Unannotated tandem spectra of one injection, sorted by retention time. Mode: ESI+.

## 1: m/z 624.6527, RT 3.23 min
# mass/charge;Abund
540.005;11
558.017;4
622.029;100
623.031;17

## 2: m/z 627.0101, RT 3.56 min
# mass/charge;Abund
70.066;7
129.103;14
155.080;4
171.072;6
241.124;6
433.222;9
449.210;4
477.990;5
541.010;4
542.014;9
560.020;6
623.031;15
624.034;100
625.036;12
627.010;9

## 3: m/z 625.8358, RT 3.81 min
# mass/charge;Abund
393.971;4
477.989;5
540.006;8
541.010;9
622.028;55
623.031;100
624.033;18

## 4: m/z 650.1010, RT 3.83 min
# mass/charge;Abund
70.066;19
127.085;48
128.071;21
155.080;100
169.133;40
171.074;14
197.127;14
226.119;17
226.154;14
252.137;14
254.149;26
283.141;14
311.170;17
323.207;23
351.203;16
380.227;13
408.222;40
650.098;16

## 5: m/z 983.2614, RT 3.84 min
# mass/charge;Abund
171.075;18
242.148;15
257.124;72
270.142;39
341.182;16
342.212;100
343.218;22
370.208;68
398.205;17
441.246;19
469.243;29
629.324;22
639.357;16
890.716;20
890.965;40
891.212;21
891.466;17
983.257;26

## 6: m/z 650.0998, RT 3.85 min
# mass/charge;Abund
70.066;51
120.081;16
127.085;43
128.069;31
155.080;100
169.131;48
171.077;13
197.129;13
226.116;21
226.153;19
252.133;16
253.138;15
254.148;23
323.206;19
351.201;18
380.232;18
408.225;41
650.101;29

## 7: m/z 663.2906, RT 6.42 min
# mass/charge;Abund
155.009;23
173.019;4
229.046;8
337.273;100
338.276;23

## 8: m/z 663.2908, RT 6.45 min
# mass/charge;Abund
155.009;21
173.019;5
229.046;7
234.977;4
337.273;100
338.276;24

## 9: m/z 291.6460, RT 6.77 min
# mass/charge;Abund
86.097;21
104.106;26
112.991;12
118.918;13
124.999;69
131.000;12
136.929;26
139.029;13
151.112;18
154.942;29
162.944;21
166.061;16
172.952;11
180.956;30
184.072;100
198.965;22
216.976;18
240.099;27

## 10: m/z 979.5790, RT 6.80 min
# mass/charge;Abund
216.061;8
287.236;5
330.278;6
337.273;58
338.276;13
361.273;62
362.276;15
460.281;15
461.284;4
478.292;74
479.296;20
484.282;19
485.286;5
502.292;100
503.295;29
504.297;4

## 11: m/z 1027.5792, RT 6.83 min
# mass/charge;Abund
104.107;12
184.072;29
185.074;6
216.062;7
361.273;43
362.277;9
385.273;53
386.276;14
484.281;12
502.292;58
503.296;17
508.280;15
520.339;65
521.342;100
522.345;74
523.348;19
526.292;81
527.296;24

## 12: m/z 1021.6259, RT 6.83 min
# mass/charge;Abund
104.106;6
184.072;13
520.339;100
521.343;28
522.345;5

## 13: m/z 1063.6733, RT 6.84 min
# mass/charge;Abund
104.106;15
184.072;28
502.329;4
520.339;100
521.343;28
522.345;5
544.339;97
545.343;29
546.345;5
1063.673;31

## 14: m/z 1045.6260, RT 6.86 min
# mass/charge;Abund
104.106;8
184.072;19
520.340;25
521.343;9
544.339;100
545.342;33
546.346;6

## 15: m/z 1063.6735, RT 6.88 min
# mass/charge;Abund
104.106;19
184.072;37
520.339;95
521.343;27
522.346;5
544.339;100
545.343;30
546.344;5
1063.673;21

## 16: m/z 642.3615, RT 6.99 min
# mass/charge;Abund
122.059;7
140.070;6
152.069;13
170.079;6
188.090;40
206.101;9
220.035;7
294.073;8
339.288;100
340.292;25
540.308;12
541.312;5
558.318;39
559.322;13
588.330;5
606.340;6

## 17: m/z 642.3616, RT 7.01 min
# mass/charge;Abund
122.058;7
140.071;8
152.069;8
170.081;4
188.090;35
206.102;8
220.035;8
294.072;10
339.289;100
340.291;25
540.308;13
558.319;39
559.321;12
588.330;4
606.342;4

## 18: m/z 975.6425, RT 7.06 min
# mass/charge;Abund
104.106;6
184.072;13
496.339;100
497.343;26

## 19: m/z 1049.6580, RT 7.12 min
# mass/charge;Abund
184.072;100
185.075;6
387.289;17
522.355;81
523.359;24
524.361;5
528.309;21

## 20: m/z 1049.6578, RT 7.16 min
# mass/charge;Abund
104.106;8
184.072;19
480.308;4
522.356;11
570.355;100
571.359;34
572.362;7

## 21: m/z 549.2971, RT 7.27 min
# mass/charge;Abund
124.999;5
184.072;100
185.075;7
371.225;6
389.305;6
507.218;20
508.222;6
509.263;28
510.268;5
525.228;18
526.231;6

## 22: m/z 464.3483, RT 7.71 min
# mass/charge;Abund
114.065;5
386.317;11
388.332;25
389.334;8
414.311;8
418.344;4
432.322;100
433.325;30
464.348;7

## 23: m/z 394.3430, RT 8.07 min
# mass/charge;Abund
114.065;6
291.280;11
334.320;4
362.316;100
363.319;22
394.343;21

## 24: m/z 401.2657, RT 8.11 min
# mass/charge;Abund
130.997;7
172.103;6
181.105;6
184.072;7
209.117;7
343.193;12
352.359;21
353.357;7
361.202;6
401.267;100

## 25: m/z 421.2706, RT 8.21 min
# mass/charge;Abund
95.085;7
98.984;8
114.066;26
140.068;5
155.009;22
307.297;7
317.293;6
336.301;7
360.298;10
360.336;7
362.316;13
378.312;6
388.331;100
389.336;34
402.276;5
403.362;5
406.305;42
419.361;5

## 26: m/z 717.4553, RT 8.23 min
# mass/charge;Abund
146.980;1
184.073;5
349.198;1
367.212;1
377.267;1
405.223;2
411.346;1
533.384;6
534.385;1
577.519;5
578.526;2
657.374;5
658.380;2
659.377;1
703.480;1
714.428;2
715.431;1
717.455;100

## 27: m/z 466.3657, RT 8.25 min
# mass/charge;Abund
114.066;7
388.333;17
389.336;5
390.347;28
391.350;8
407.314;6
434.338;100
435.340;28
436.345;4
466.372;9

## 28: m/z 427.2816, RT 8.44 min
# mass/charge;Abund
114.066;16
152.079;8
266.283;13
312.290;7
336.299;8
360.299;23
361.303;9
362.317;34
363.319;21
367.197;7
378.311;12
379.311;7
380.322;8
406.306;100
407.309;49
424.316;30
424.389;8
425.316;17

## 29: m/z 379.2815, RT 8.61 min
# mass/charge;Abund
70.066;5
112.088;2
123.054;2
150.051;3
178.083;2
321.211;6
332.257;19
333.260;6
335.307;3
336.319;2
339.219;9
340.220;3
360.252;18
361.254;6
376.322;2
377.316;3
377.387;37
379.281;100

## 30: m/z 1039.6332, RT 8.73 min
# mass/charge;Abund
291.192;1
349.197;2
713.423;5
714.427;2
1039.634;100

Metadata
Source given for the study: food metagenome
Mass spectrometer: maXis
Material: food
Method: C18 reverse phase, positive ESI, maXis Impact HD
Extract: ethanol-water
Title: GFOP - Food - Plate1-26;28
MassIVE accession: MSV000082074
